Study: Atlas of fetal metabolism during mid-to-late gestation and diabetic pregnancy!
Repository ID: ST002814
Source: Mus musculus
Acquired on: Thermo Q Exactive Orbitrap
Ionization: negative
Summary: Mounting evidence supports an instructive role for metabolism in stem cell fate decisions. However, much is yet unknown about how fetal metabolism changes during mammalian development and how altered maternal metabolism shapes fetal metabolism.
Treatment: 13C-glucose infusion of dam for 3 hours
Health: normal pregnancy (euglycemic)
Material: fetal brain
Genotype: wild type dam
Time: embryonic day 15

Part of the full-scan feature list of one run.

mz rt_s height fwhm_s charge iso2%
407.144 207 2.0e4 35 - -
221.028 207 1.8e4 35 - -
399.055 207 1.7e4 38 - -
409.180 210 1.0e5 35 1 -
88.039 210 9.0e4 60 - -
165.054 210 4.1e4 38 - -
412.190 210 2.2e4 29 - -
207.086 210 2.0e4 29 - -
163.059 210 1.6e4 60 - -
100.039 210 1.6e4 82 - -
128.070 210 1.4e4 22 - -
125.059 210 1.1e4 22 - -
164.000 213 1.1e5 32 - -
180.032 213 8.0e4 51 - -
256.092 213 5.6e4 38 - -
430.093 213 3.1e4 25 - -
210.079 213 2.8e4 268 - -
401.157 213 1.9e4 29 - -
236.003 213 1.3e4 44 - -
161.007 216 2.0e5 45 - -
408.112 216 1.2e5 22 1 -
110.974 216 7.6e4 22 - -
218.068 216 6.7e4 51 - -
400.089 216 6.5e4 54 - -
166.040 216 4.7e4 16 - -
183.028 216 3.1e4 13 - -
120.995 216 2.8e4 38 - -
243.079 216 2.8e4 51 - -
328.105 216 2.1e4 25 - -
218.188 216 2.1e4 22 - -
416.098 216 1.9e4 16 - -
182.927 216 1.9e4 35 - -
182.975 216 1.9e4 29 - -
400.994 216 1.4e4 13 - -
173.116 216 1.2e4 35 - -
435.195 216 1.2e4 19 - -
379.013 219 1.9e5 22 1 -
210.984 219 5.8e4 35 - -
407.108 219 2.7e4 19 - -
306.024 219 2.5e4 19 - -
370.952 219 2.3e4 25 - -
227.990 219 2.3e4 38 - -
378.008 219 2.2e4 22 - -
174.054 219 2.1e4 22 - -
148.005 219 2.1e4 32 - -
489.099 219 1.9e4 16 - -
187.998 223 9.9e4 35 - -
182.955 223 6.1e4 13 - -
142.049 223 5.6e4 70 - -
100.002 223 5.5e4 32 - -
198.952 223 5.0e4 127 - -
184.967 223 4.0e4 16 - -
72.991 223 3.6e4 32 - -
301.070 223 2.6e4 19 - -
355.023 223 2.6e4 22 - -
380.080 223 1.8e4 22 - -
371.032 223 1.6e4 29 - -
197.956 223 1.4e4 57 - -
109.039 223 1.1e4 25 - -
138.999 223 1.0e4 19 - -
377.103 226 8.2e4 35 - -
190.016 226 7.6e4 38 - -
182.954 226 6.6e4 22 - -
165.993 226 5.7e4 28 - -
357.095 226 2.8e4 22 - -
212.052 226 2.8e4 48 - -
112.038 226 2.8e4 255 - -
166.007 226 2.3e4 25 - -
355.059 226 1.7e4 19 - -
178.992 226 1.4e4 22 - -
112.997 226 1.4e4 41 - -
105.045 229 8.2e4 32 - -
339.981 229 7.2e4 28 - -
379.169 229 4.7e4 25 - -
147.064 229 3.8e4 54 - -
208.059 229 3.5e4 28 - -
218.134 229 3.1e4 22 - -
258.919 229 3.0e4 171 - -
400.158 229 2.8e4 16 - -
166.046 229 2.8e4 41 - -
202.070 229 2.8e4 70 - -
327.083 229 2.2e4 51 - -
276.930 229 2.1e4 85 - -
193.080 232 2.1e5 44 - -
216.086 232 9.7e4 44 - -
116.927 232 6.6e4 16 - -
194.904 232 4.3e4 9 - -
298.104 232 3.4e4 54 - -
185.012 232 2.4e4 48 - -
122.023 232 1.9e4 101 - -
236.172 232 1.8e4 95 - -
198.022 232 1.8e4 22 - -
698.999 232 1.6e4 32 - -
372.968 232 1.3e4 16 - -
336.896 232 1.2e4 38 - -
178.016 235 1.8e5 32 - -
164.046 235 6.4e4 22 - -
164.056 235 5.7e4 38 - -
164.062 235 4.7e4 13 - -
74.023 235 3.1e4 38 - -
163.038 235 3.0e4 32 - -
203.031 235 2.8e4 25 - -
82.952 235 2.5e4 19 - -
250.074 235 2.5e4 38 - -
110.034 235 2.3e4 35 - -
190.042 235 1.5e4 22 - -
147.043 238 1.4e5 22 - -
350.107 238 9.0e4 44 - -
166.038 238 4.8e4 32 - -
338.035 238 4.6e4 32 - -
316.119 238 4.5e4 19 - -
150.021 238 4.4e4 28 - -
288.088 238 4.0e4 16 - -
165.991 238 3.9e4 32 - -
353.113 238 3.1e4 16 - -
183.041 238 2.9e4 22 - -
204.031 238 2.8e4 41 - -
462.170 242 2.0e5 25 1 -
434.139 242 1.7e5 22 1 -
89.011 242 1.5e5 19 - -
224.021 242 1.1e5 19 - -
92.009 242 9.5e4 22 - -
182.933 242 6.8e4 35 - -
327.021 242 5.3e4 25 - -
90.003 242 5.2e4 16 - -
411.106 242 4.8e4 51 - -
93.037 242 4.3e4 28 - -
192.996 242 3.6e4 35 - -
437.148 242 3.6e4 19 - -
394.090 242 3.4e4 35 - -
258.077 242 3.3e4 22 - -
248.052 242 3.1e4 16 - -
425.010 242 2.9e4 28 - -
278.068 242 2.8e4 45 - -
165.067 242 2.6e4 19 - -
169.060 242 2.3e4 51 - -
240.142 242 2.2e4 139 - -
301.138 242 2.2e4 44 - -
181.025 242 1.9e4 41 - -
193.060 245 1.6e5 25 - -
296.098 245 1.0e5 41 - -
115.019 245 9.4e4 25 - -
341.077 245 9.2e4 25 - -
92.037 245 7.7e4 32 - -
333.092 245 6.1e4 25 - -
437.064 245 5.4e4 19 - -
440.095 245 4.5e4 19 - -
201.056 245 3.7e4 28 - -
133.029 245 3.6e4 29 - -
361.148 245 2.9e4 91 - -
164.049 245 2.9e4 19 - -
165.021 245 2.4e4 25 - -
330.128 245 2.3e4 25 - -
289.035 245 2.0e4 16 - -
148.059 245 2.0e4 32 - -
392.136 245 1.8e4 25 - -
87.007 248 2.2e5 35 1 20
433.070 248 2.0e5 28 1 -
90.016 248 1.8e5 19 - -
265.042 248 1.5e5 28 - -
425.117 248 1.3e5 28 1 -
454.147 248 1.1e5 28 1 -
92.038 248 8.0e4 22 - -
92.056 248 6.9e4 32 - -
327.042 248 4.0e4 28 - -
179.054 248 3.9e4 38 - -
286.066 248 3.4e4 25 - -
168.056 248 2.2e4 218 - -
415.063 248 2.1e4 22 - -
309.032 248 1.5e4 19 - -
223.037 251 9.1e4 25 - -
305.035 251 6.4e4 19 - -
174.039 251 6.4e4 32 - -
487.128 251 5.9e4 19 - -
99.007 251 4.5e4 54 - -
328.043 251 4.4e4 35 - -
233.082 251 4.2e4 19 - -
410.154 251 3.1e4 22 - -
476.129 251 3.1e4 25 - -
110.023 251 2.5e4 290 - -
359.122 251 2.2e4 41 - -
166.064 251 2.2e4 151 - -
217.033 254 1.4e5 29 - -
288.984 254 1.4e5 32 - -
270.974 254 6.5e4 28 - -
111.031 254 3.8e4 35 - -
291.994 254 3.6e4 25 - -
287.988 254 3.4e4 28 - -
167.052 254 3.1e4 262 - -
184.986 254 3.0e4 104 - -
166.955 254 2.7e4 146 - -
113.034 254 2.3e4 41 - -
211.007 254 2.1e4 32 - -
94.989 254 1.9e4 151 - -
182.996 254 1.6e4 19 - -
279.037 257 1.6e5 35 - -
226.081 257 1.3e5 32 1 -
435.086 257 1.3e5 35 - -
413.165 257 1.2e5 32 - -
91.031 257 7.8e4 32 - -
